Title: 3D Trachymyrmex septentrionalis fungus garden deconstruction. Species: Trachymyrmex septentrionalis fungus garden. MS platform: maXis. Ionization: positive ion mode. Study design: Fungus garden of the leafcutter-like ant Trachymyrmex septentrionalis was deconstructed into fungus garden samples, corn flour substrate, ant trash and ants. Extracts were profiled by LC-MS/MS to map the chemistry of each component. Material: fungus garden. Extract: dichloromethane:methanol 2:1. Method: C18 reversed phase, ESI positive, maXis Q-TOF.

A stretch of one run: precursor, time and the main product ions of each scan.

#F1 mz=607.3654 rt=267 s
166.1581(3)
215.0598(3)
220.1074(3)
225.1102(3)
247.0851(3)
254.0435(3)
286.6845(3)
347.2022(3)
376.8683(3)
377.1467(5)
407.1856(12)
451.2130(7)
459.2164(3)
532.1689(3)
549.3661(6)
589.3527(14)
590.3528(5)
607.3658(100)

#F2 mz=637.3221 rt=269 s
116.0721(17)
133.1008(7)
140.0662(5)
185.1123(6)
221.1531(6)
229.1608(12)
268.0972(100)
269.1042(16)
296.0898(85)
297.0973(19)
307.1346(5)
313.2065(5)
333.1718(6)
409.1790(26)
439.2658(6)
453.1807(6)
518.0026(8)
602.0218(47)

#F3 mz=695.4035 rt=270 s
187.1136(6)
208.0568(6)
239.0236(6)
258.0727(5)
297.1501(6)
361.0598(6)
406.1170(6)
425.0556(6)
489.1755(6)
489.2175(6)
539.9937(9)
549.4485(6)
583.3721(5)
595.2338(5)
677.3986(10)
693.3710(8)
693.4265(5)
695.4102(100)

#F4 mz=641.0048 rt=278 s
140.0480(7)
145.1023(7)
184.0719(6)
227.0706(9)
303.2037(10)
313.1216(6)
315.1113(8)
455.9879(9)
502.0078(7)
540.0082(9)
582.0266(15)
601.8942(8)
602.0231(100)
603.0146(12)
615.3270(6)
634.2523(7)
637.9658(12)
640.9982(16)

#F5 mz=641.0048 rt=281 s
161.0946(6)
193.0065(7)
229.1434(5)
253.0895(6)
272.1714(7)
351.2078(6)
352.0577(5)
373.2046(6)
376.2875(6)
386.9966(6)
521.5266(5)
527.7905(6)
582.0168(15)
597.9697(7)
602.0222(100)
603.0120(7)
603.0399(8)
622.0298(11)

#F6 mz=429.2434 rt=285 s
102.0960(5)
123.0851(4)
133.0631(6)
173.0811(6)
202.1075(21)
203.1092(4)
231.0852(51)
232.0895(10)
233.1008(4)
245.1585(4)
246.1314(6)
259.1196(4)
269.1208(5)
326.2441(4)
411.2365(11)
412.2426(5)
427.2423(8)
429.2457(100)

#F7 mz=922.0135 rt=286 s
141.1067(8)
148.0416(6)
172.0694(8)
209.0845(6)
274.1461(6)
279.1970(6)
282.0628(6)
300.1672(6)
351.1772(12)
392.2782(5)
399.2682(6)
447.1071(5)
520.3057(6)
544.1654(6)
545.0669(6)
809.3847(6)
879.4769(6)
922.0176(100)

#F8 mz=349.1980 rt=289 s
102.0920(9)
123.1151(9)
138.0239(7)
140.1457(7)
145.0513(8)
162.0790(7)
177.0905(6)
178.0602(7)
202.1152(26)
203.1095(13)
227.1890(7)
249.1093(45)
252.0982(8)
259.0850(12)
269.1871(6)
305.1891(9)
307.1136(7)
349.2018(100)

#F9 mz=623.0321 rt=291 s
269.9377(5)
289.9436(9)
290.9283(4)
331.9539(12)
351.9608(11)
353.9571(5)
373.9647(5)
393.9716(23)
413.9787(14)
415.9726(15)
455.9886(20)
457.9864(6)
475.9939(25)
477.9894(40)
540.0072(100)
541.0084(11)
558.0175(36)
623.0323(93)

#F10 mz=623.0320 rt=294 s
269.9354(5)
287.9465(4)
289.9424(6)
331.9539(11)
351.9594(8)
353.9564(4)
373.9641(4)
393.9702(23)
413.9774(16)
415.9721(16)
455.9889(18)
457.9825(7)
475.9937(22)
477.9886(37)
540.0054(100)
541.0096(12)
558.0153(36)
623.0319(95)

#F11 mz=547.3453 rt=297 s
224.0421(1)
305.1573(6)
306.1635(2)
331.2156(1)
345.1506(1)
363.1616(64)
364.1669(8)
365.1689(2)
471.3244(6)
489.3376(6)
490.3478(1)
494.0061(1)
529.3326(63)
530.2782(1)
530.3365(18)
531.3381(4)
545.3065(1)
547.3430(100)

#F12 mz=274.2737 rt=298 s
106.0876(7)
108.0870(7)
109.0640(7)
115.0062(7)
123.1179(6)
134.1078(6)
145.0511(9)
147.0963(7)
156.0453(6)
160.0739(7)
201.0462(7)
202.1116(7)
203.0970(6)
212.2424(6)
232.0937(6)
243.0709(10)
256.2630(16)
274.2722(100)

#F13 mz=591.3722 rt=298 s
147.1197(1)
217.0780(1)
331.2091(1)
349.1827(2)
361.1230(1)
407.1889(19)
408.1879(4)
515.3492(3)
516.3279(1)
516.3695(1)
533.3694(2)
534.3701(1)
573.3589(34)
573.5276(1)
574.3642(9)
575.3602(2)
589.3562(2)
591.3710(100)

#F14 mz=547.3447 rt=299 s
97.1033(5)
253.1630(4)
269.0343(4)
305.1625(10)
331.0944(4)
363.1127(5)
363.1618(97)
364.1794(8)
365.1536(5)
389.1614(4)
471.3299(4)
489.3366(6)
493.9997(7)
529.2696(4)
529.3298(75)
530.3389(27)
531.3467(7)
547.3438(100)

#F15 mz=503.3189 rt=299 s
261.1306(7)
319.1347(100)
320.1396(13)
321.1440(3)
427.3008(4)
428.3050(2)
445.3130(6)
485.3070(81)
486.3125(16)
487.3150(2)
501.2983(1)
503.3159(80)

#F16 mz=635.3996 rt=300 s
133.0979(1)
202.1052(1)
218.1241(1)
221.1142(1)
331.2063(1)
345.1431(1)
365.1642(1)
451.2141(8)
452.2223(1)
559.3853(1)
577.3945(3)
578.3903(1)
617.3876(22)
618.3861(7)
619.3945(1)
620.3872(1)
633.3941(1)
635.3967(100)

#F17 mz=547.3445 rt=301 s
157.0850(1)
219.1380(1)
253.1657(1)
305.1579(6)
363.1622(76)
364.1632(10)
365.1657(2)
397.1331(1)
471.3327(5)
472.3373(2)
489.3359(8)
490.3543(1)
529.2589(1)
529.3339(66)
530.2739(2)
530.3378(18)
531.3428(5)
547.3438(100)

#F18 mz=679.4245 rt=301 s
103.0397(1)
232.9837(1)
335.2068(1)
349.1988(1)
353.1619(1)
367.1592(1)
367.1881(1)
438.2436(1)
495.2424(6)
496.2506(1)
621.4348(2)
622.4285(2)
661.2977(1)
661.4105(16)
662.4153(7)
663.4210(2)
677.4123(2)
679.4242(100)

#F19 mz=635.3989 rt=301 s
147.0596(3)
175.0408(3)
185.1396(3)
200.1102(3)
244.0703(3)
299.0714(3)
365.1608(3)
451.2147(12)
469.0129(3)
577.3934(3)
617.3376(3)
617.3873(21)
618.3927(9)
619.3337(3)
622.0315(3)
633.2754(3)
633.3256(3)
635.3999(100)

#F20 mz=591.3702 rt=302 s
349.1798(1)
350.1802(1)
356.1970(1)
407.1894(22)
408.1934(3)
515.3632(3)
516.3548(1)
533.3707(2)
534.3702(2)
573.3622(39)
574.3655(14)
575.3687(2)
576.3784(1)
591.3718(100)

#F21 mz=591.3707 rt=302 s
120.0826(1)
123.1177(1)
131.0697(1)
135.0866(1)
349.1874(3)
351.2042(1)
359.2052(1)
407.1898(27)
408.1855(4)
489.3434(2)
515.3531(3)
533.3674(6)
534.3717(1)
573.3629(41)
574.3690(15)
575.3639(3)
576.3627(1)
591.3748(100)

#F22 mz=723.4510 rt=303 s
103.0433(1)
132.0791(1)
175.0963(1)
209.1069(1)
355.1871(1)
393.1480(1)
451.1024(1)
481.2721(1)
539.2701(5)
602.0313(1)
657.3859(1)
665.4536(1)
666.4597(2)
705.4319(10)
706.4492(4)
707.4561(1)
721.4260(1)
723.4518(100)

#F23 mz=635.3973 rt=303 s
103.0410(1)
349.1744(1)
451.2167(8)
452.2179(2)
559.3782(1)
560.3784(1)
577.4011(2)
578.3958(1)
617.3868(22)
618.3883(6)
619.3890(1)
635.3978(100)

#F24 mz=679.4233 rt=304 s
147.0668(1)
495.2430(4)
496.2459(1)
497.2450(1)
603.4040(1)
621.4247(2)
622.4362(1)
661.3412(1)
661.4146(16)
662.4123(6)
663.4176(2)
677.4070(1)
679.4245(100)

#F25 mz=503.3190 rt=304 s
117.0045(3)
176.9922(2)
256.1022(3)
261.1307(10)
288.1999(3)
305.1273(3)
319.1370(99)
320.1325(6)
349.0579(2)
355.1822(2)
362.2656(3)
367.1783(4)
368.1681(2)
370.9648(3)
401.0516(3)
445.3048(7)
485.3032(10)
503.3145(100)

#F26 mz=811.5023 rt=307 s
103.0423(4)
133.0894(3)
147.0853(2)
207.9995(2)
235.1173(4)
253.2208(2)
365.2315(2)
367.1853(2)
608.3484(2)
622.0295(3)
627.3035(2)
664.6559(2)
793.4100(3)
793.4786(3)
793.5126(3)
794.5075(3)
795.4995(2)
811.5042(100)

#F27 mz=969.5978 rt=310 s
349.1606(19)
351.1918(6)
355.1818(9)
356.1906(6)
367.1772(63)
368.1868(9)
369.1969(21)
383.1762(7)
385.1878(30)
386.1937(8)
413.1861(7)
536.8340(7)
642.3643(8)
659.3892(100)
660.3919(38)
661.3947(20)
662.3963(7)
681.3739(11)

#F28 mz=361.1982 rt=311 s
133.0683(6)
145.0530(6)
166.1525(6)
184.1756(5)
200.9216(6)
202.1093(23)
219.1690(7)
220.0686(5)
231.0892(13)
248.9908(5)
249.1133(8)
260.1399(6)
292.1968(10)
299.0521(6)
302.1861(6)
329.1700(13)
337.2010(6)
361.1971(100)

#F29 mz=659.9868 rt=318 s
95.0883(5)
151.1526(6)
229.0392(4)
261.1101(10)
331.1866(4)
333.2043(92)
334.2058(24)
335.2184(11)
337.2733(100)
338.2753(11)
347.1885(7)
349.1781(9)
349.2165(6)
355.1922(6)
367.1821(25)
368.1939(7)
371.1725(5)
602.0145(5)

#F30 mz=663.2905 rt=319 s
107.0874(6)
109.0991(5)
121.1011(4)
123.1199(4)
135.1203(5)
155.0095(4)
263.2357(4)
333.2054(17)
334.2069(8)
335.2154(6)
337.2733(100)
338.2777(22)
339.2791(4)
347.1846(3)
349.1652(6)
355.1871(15)
367.1811(12)
368.1836(8)

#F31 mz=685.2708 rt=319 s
116.0072(4)
123.1166(5)
129.1073(5)
161.1332(4)
176.9961(5)
195.0022(11)
251.0254(6)
256.9594(18)
269.0405(11)
330.9962(8)
333.2032(9)
337.2730(34)
338.2769(11)
349.0070(100)
351.0099(6)
355.1806(19)
374.2910(6)
438.2029(4)

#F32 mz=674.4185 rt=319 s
142.0215(5)
143.0293(1)
186.0705(5)
201.0932(14)
202.1002(4)
203.1015(1)
245.0830(100)
246.0869(18)
247.0830(4)
333.2062(1)
347.1775(1)
349.1647(2)
349.1974(1)
367.1708(2)

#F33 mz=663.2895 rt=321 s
218.1288(2)
233.1100(3)
261.1104(35)
262.1107(3)
331.1938(3)
332.1934(2)
333.2036(40)
334.2080(31)
335.2180(100)
336.2199(12)
337.2347(67)
337.2718(23)
338.2371(12)
338.2752(8)
339.2470(4)
347.1779(2)
349.1985(7)
350.2026(3)

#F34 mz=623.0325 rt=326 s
269.9370(5)
287.9490(5)
289.9450(7)
331.9535(15)
351.9588(8)
353.9563(5)
373.9643(5)
393.9713(22)
413.9776(16)
415.9718(15)
455.9886(21)
457.9839(7)
475.9945(22)
477.9904(37)
540.0076(100)
541.0108(10)
558.0178(32)
623.0350(84)

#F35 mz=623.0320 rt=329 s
269.9373(5)
283.0195(5)
289.9435(7)
331.9531(11)
351.9585(7)
353.9556(6)
373.9640(5)
393.9712(21)
413.9770(14)
415.9720(16)
455.9872(16)
457.9859(6)
475.9932(22)
477.9891(40)
540.0062(100)
541.0101(12)
558.0172(34)
623.0330(93)

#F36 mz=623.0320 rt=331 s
287.9474(5)
289.9428(6)
291.9390(4)
331.9525(11)
351.9603(9)
393.9703(22)
395.9663(5)
413.9772(14)
415.9724(16)
455.9861(19)
457.9812(6)
475.9931(22)
477.9883(40)
478.9893(5)
540.0062(99)
541.0075(11)
558.0157(37)
623.0323(100)

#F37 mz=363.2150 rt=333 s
106.0674(3)
110.0921(2)
167.0004(3)
185.0997(3)
202.0870(3)
202.1073(4)
267.1133(3)
274.1061(3)
287.1107(3)
288.9677(3)
293.1176(4)
313.1780(22)
318.2356(3)
321.1074(4)
331.1702(3)
345.2025(20)
346.2001(3)
363.2126(100)

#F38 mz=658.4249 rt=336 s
127.0352(11)
185.0968(37)
186.1073(42)
230.0965(100)
231.0982(9)
331.1904(38)
335.2297(16)
347.1476(29)
349.1712(25)
353.1736(9)
365.0754(9)
365.1646(97)
366.1647(24)
367.1785(65)
368.1859(20)
369.1971(9)
578.4180(9)
614.4362(10)

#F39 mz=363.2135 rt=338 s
114.0556(4)
159.0628(5)
184.9907(6)
185.1275(5)
187.0603(4)
202.1091(29)
205.0797(4)
216.1176(4)
231.1013(5)
247.1530(4)
264.0361(4)
279.1936(4)
321.2236(5)
330.0852(4)
331.1843(23)
349.1356(4)
361.2358(5)
363.2122(100)

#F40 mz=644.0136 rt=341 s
122.0590(5)
300.9433(10)
331.1791(9)
332.1927(6)
333.2045(100)
334.2032(17)
335.2216(36)
337.2343(5)
367.1806(8)
371.1551(5)
412.1813(6)
434.1374(5)
455.1833(6)
461.0023(6)
602.0151(9)
609.2422(8)
637.9680(7)
644.0158(16)

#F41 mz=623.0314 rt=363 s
125.9919(4)
287.9481(4)
289.9424(6)
331.9525(12)
333.9486(4)
351.9602(7)
393.9695(20)
413.9764(13)
415.9743(14)
455.9874(19)
457.9875(5)
475.9945(20)
477.9895(40)
478.9858(4)
540.0067(100)
541.0089(11)
558.0168(32)
623.0330(93)

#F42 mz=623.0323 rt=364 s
269.9381(5)
289.9439(6)
290.9268(4)
331.9553(11)
351.9587(9)
353.9559(5)
393.9706(24)
413.9772(13)
415.9712(14)
455.9869(20)
457.9877(5)
475.9934(20)
477.9903(40)
540.0057(100)
541.0068(10)
558.0162(33)
559.0226(5)
623.0325(97)

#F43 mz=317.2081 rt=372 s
110.1046(5)
123.0856(6)
128.1058(5)
134.0719(6)
153.9794(4)
156.0165(7)
156.1031(5)
158.0063(4)
179.1093(7)
199.0948(5)
201.0905(4)
202.1097(11)
232.0619(8)
256.2677(7)
260.0681(10)
262.0527(6)
317.2059(100)

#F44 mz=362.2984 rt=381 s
102.0923(75)
123.1162(25)
124.1210(8)
184.1347(10)
184.1779(6)
202.1098(23)
241.1488(6)
258.1735(6)
283.2615(100)
284.2650(27)
302.1968(50)
303.1962(8)
325.2170(7)
337.2155(8)
340.3222(93)
341.2428(6)
341.3255(32)
362.2981(8)

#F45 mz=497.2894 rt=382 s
136.0878(1)
170.1939(1)
177.1138(2)
184.0715(1)
221.1449(2)
229.0839(4)
297.2223(1)
309.2224(1)
325.2149(20)
326.2111(7)
337.2022(1)
353.2045(15)
354.2114(6)
371.2176(80)
372.2195(25)
373.2231(2)
452.2144(1)
497.2868(100)

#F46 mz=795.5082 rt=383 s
103.0434(2)
133.0897(1)
236.1173(1)
317.2014(1)
339.1933(1)
497.2828(3)
498.2928(1)
499.3001(1)
627.3233(1)
737.4995(1)
738.4877(1)
795.5068(100)

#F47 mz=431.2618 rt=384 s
103.0269(22)
121.1063(25)
123.0464(31)
123.1202(34)
147.0882(25)
170.0462(26)
177.1128(48)
184.1316(25)
189.1262(24)
209.0967(24)
216.1214(27)
221.1388(26)
246.1361(43)
309.1283(23)
317.1273(25)
364.3252(43)
394.3227(24)
431.2638(100)

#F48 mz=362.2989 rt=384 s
95.0829(8)
102.0927(67)
123.1184(24)
128.1054(8)
145.0503(14)
202.1107(32)
245.1476(6)
256.0951(6)
267.0604(5)
277.1418(5)
283.2620(100)
284.2642(24)
301.1365(6)
302.1944(39)
303.2076(6)
304.2023(6)
340.3189(90)
341.3281(12)

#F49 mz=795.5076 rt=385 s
103.0390(1)
133.0926(1)
175.0985(1)
184.0710(1)
234.0744(1)
317.2156(1)
481.2153(1)
481.2958(1)
497.2789(1)
518.4891(1)
627.3190(1)
729.3845(1)
729.4330(2)
730.4348(1)
737.5090(1)
738.5064(1)
739.3704(1)
795.5062(100)

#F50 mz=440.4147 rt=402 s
95.0911(3)
102.0957(45)
103.0959(5)
123.1210(11)
128.1104(6)
283.2284(42)
283.2726(100)
284.2328(11)
284.2777(23)
285.2841(3)
300.2508(16)
300.3109(11)
340.2748(72)
340.3318(85)
341.2769(12)
341.3367(16)
341.4115(6)
342.3360(3)

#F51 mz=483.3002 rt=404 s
163.0784(55)
231.1102(13)
283.1718(25)
283.2685(10)
309.2244(11)
313.1806(10)
327.2292(9)
340.3221(16)
341.1748(12)
395.2254(12)
423.2566(100)
424.2604(13)
437.3118(48)
438.3174(21)
449.3117(15)
465.3062(18)
466.3038(10)
480.5567(11)

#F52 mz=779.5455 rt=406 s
163.0740(5)
184.0734(100)
185.0848(5)
309.2227(3)
316.1985(2)
319.2172(7)
320.2237(2)
325.2095(2)
341.2039(4)
423.2523(4)
424.2648(3)
437.3011(4)
449.2966(3)
465.2967(2)
483.3108(65)
484.3107(19)
485.3136(4)
599.4908(2)

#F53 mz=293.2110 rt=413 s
95.0517(100)
95.0879(10)
107.0513(25)
107.0890(12)
109.0679(13)
117.0740(8)
131.0879(21)
133.0636(11)
145.1033(23)
149.0965(67)
150.1008(8)
163.1115(37)
173.0948(12)
177.1285(9)
191.1076(15)
209.1183(34)
223.1312(9)
293.2129(10)

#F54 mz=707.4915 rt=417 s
133.0985(1)
143.1313(1)
162.0752(1)
192.1106(1)
218.0941(1)
219.1753(1)
263.2422(1)
265.1150(2)
285.3413(2)
335.3448(1)
353.2548(1)
403.1324(1)
519.2615(2)
520.2629(1)
562.4968(1)
622.0325(2)
666.6460(2)
707.4885(100)

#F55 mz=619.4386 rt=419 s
289.9422(4)
331.9533(9)
333.9501(4)
351.9588(7)
352.9478(4)
353.9555(4)
373.9648(4)
393.9683(18)
413.9760(11)
415.9745(13)
455.9871(18)
457.9839(5)
475.9930(22)
477.9871(30)
540.0055(100)
541.0070(6)
558.0172(31)
619.4386(82)

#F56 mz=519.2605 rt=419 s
123.1215(1)
184.0623(1)
184.0838(1)
202.1138(1)
251.0475(9)
251.1406(1)
252.0495(3)
296.1558(1)
307.1090(11)
308.0731(1)
308.1098(3)
363.1756(9)
364.1756(5)
365.1762(1)
405.3905(1)
419.2316(1)
420.2281(1)
519.2589(100)

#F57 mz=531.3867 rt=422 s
164.9372(2)
190.9652(2)
241.0785(2)
245.1904(2)
245.2269(2)
251.0509(14)
255.0709(2)
307.1089(22)
347.1195(2)
363.1205(2)
363.1701(29)
364.1697(4)
370.3364(4)
393.2046(2)
411.2521(2)
419.2373(3)
475.3012(2)
531.3871(100)

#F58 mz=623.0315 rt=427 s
287.9471(5)
289.9423(6)
329.9586(4)
331.9537(11)
333.9476(5)
351.9587(8)
393.9696(24)
413.9760(14)
415.9724(14)
455.9878(16)
457.9812(6)
475.9932(22)
477.9885(39)
478.9857(5)
540.0051(99)
541.0078(12)
558.0173(33)
623.0334(100)

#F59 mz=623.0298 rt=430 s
287.9464(7)
289.9408(8)
290.9259(5)
331.9530(14)
333.9477(5)
351.9568(10)
393.9690(27)
413.9741(16)
415.9697(17)
455.9850(23)
457.9788(6)
475.9911(24)
477.9872(42)
478.9876(6)
540.0038(100)
541.0076(10)
558.0138(36)
623.0289(93)

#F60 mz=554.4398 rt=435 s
95.0862(2)
102.0929(10)
123.0965(2)
123.1192(9)
124.1200(2)
195.1727(2)
283.2619(29)
284.2625(6)
296.3278(4)
300.2816(3)
340.3203(100)
341.3224(31)
342.3246(2)
366.3351(7)
422.3922(2)
551.6288(3)
552.6109(11)
554.4363(8)

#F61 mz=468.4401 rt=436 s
102.0921(14)
123.1178(3)
128.1084(2)
184.1700(2)
311.2932(78)
312.2964(14)
313.2972(2)
328.3185(12)
329.3197(4)
368.3505(100)
369.3547(26)
370.3557(3)
394.3634(2)
412.3747(2)
468.4363(36)

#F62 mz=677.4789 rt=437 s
102.0965(2)
109.1019(4)
131.0531(2)
179.0839(2)
184.0747(2)
239.0096(3)
239.2435(2)
277.2193(2)
344.1995(3)
349.2830(2)
355.2276(3)
423.2531(2)
481.2964(9)
482.3029(4)
577.4989(2)
602.0145(2)
604.7540(2)
677.4813(100)

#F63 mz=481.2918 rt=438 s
355.2221(65)
356.2252(15)
357.2289(2)
373.2328(2)
481.2895(100)

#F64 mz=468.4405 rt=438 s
102.0928(9)
109.1023(1)
123.1169(2)
128.1059(1)
184.1694(2)
311.2934(65)
312.2969(14)
313.3026(2)
328.3182(13)
329.3227(3)
368.3511(100)
369.3549(25)
370.3561(2)
394.3628(1)
412.3741(3)
466.5341(1)
468.4388(31)

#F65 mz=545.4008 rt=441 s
137.0968(2)
139.0321(2)
185.0858(2)
216.1263(2)
226.9526(2)
237.1421(2)
249.1572(2)
267.1594(2)
277.2135(2)
337.1253(2)
345.1680(2)
368.3822(2)
494.0090(3)
526.3318(2)
545.4030(100)

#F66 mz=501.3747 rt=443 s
126.0629(3)
145.0492(3)
145.0877(3)
174.0656(4)
251.1061(4)
311.2855(5)
311.3102(4)
341.2232(3)
402.2931(3)
464.3166(3)
475.2810(4)
499.3423(16)
501.3766(100)

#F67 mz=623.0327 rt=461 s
269.9378(4)
287.9478(4)
289.9429(6)
331.9535(11)
351.9601(8)
353.9544(4)
393.9700(22)
413.9766(13)
415.9728(13)
455.9866(19)
457.9838(5)
475.9943(21)
477.9880(36)
478.9861(4)
540.0060(100)
541.0098(12)
558.0171(34)
623.0311(100)

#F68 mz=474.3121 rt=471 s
132.0950(2)
135.1204(2)
147.1159(3)
171.1190(1)
184.1291(2)
250.0628(43)
251.0662(11)
306.1241(86)
307.1292(14)
308.1198(2)
362.1870(100)
363.1915(18)
364.1922(2)
418.2503(10)
419.2557(3)

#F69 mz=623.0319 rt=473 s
269.9382(5)
289.9435(7)
331.9514(10)
351.9585(9)
353.9575(6)
373.9643(6)
393.9701(21)
413.9779(13)
415.9734(12)
455.9844(20)
457.9824(5)
475.9933(26)
477.9876(38)
540.0046(98)
541.0076(10)
558.0166(37)
559.0175(5)
623.0317(100)

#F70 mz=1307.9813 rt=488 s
184.0796(1)
306.2796(2)
451.3176(100)
452.3217(27)
453.3284(4)
469.3279(22)
470.3337(6)
471.3368(3)
492.3445(2)
575.5028(12)
576.5038(2)
716.5304(4)
738.5164(1)
804.5471(3)
879.6619(5)
880.6593(3)
880.7062(2)
881.6536(2)

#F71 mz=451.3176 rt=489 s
95.0848(7)
109.1029(10)
138.1268(7)
161.1277(6)
165.1647(9)
166.0983(8)
184.0713(9)
194.0867(6)
197.0951(7)
198.2235(6)
200.2360(6)
210.0809(6)
284.3213(15)
287.2863(6)
300.3294(6)
319.1688(7)
448.3381(6)
451.3195(100)

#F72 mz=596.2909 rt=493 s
310.3153(1)
311.3021(1)
345.2829(1)
441.2160(2)
442.2125(1)
497.2791(6)
498.2788(3)
499.2928(1)
592.6730(5)
593.4751(1)
593.6771(15)
594.3853(1)
594.6804(5)
596.2925(100)

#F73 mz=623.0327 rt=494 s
287.9461(5)
289.9422(7)
291.9389(6)
331.9527(14)
351.9610(10)
373.9657(5)
393.9705(20)
413.9756(13)
415.9720(14)
455.9886(20)
457.9847(7)
475.9938(23)
477.9896(38)
540.0053(98)
541.0085(13)
558.0167(34)
559.0212(5)
623.0312(100)

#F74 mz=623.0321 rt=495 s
289.9448(5)
290.9301(5)
329.9598(5)
331.9535(11)
351.9614(8)
373.9648(5)
393.9716(21)
413.9774(12)
415.9724(11)
455.9864(16)
457.9856(6)
475.9926(22)
477.9901(36)
478.9863(5)
540.0052(100)
541.0084(11)
558.0173(32)
623.0314(84)
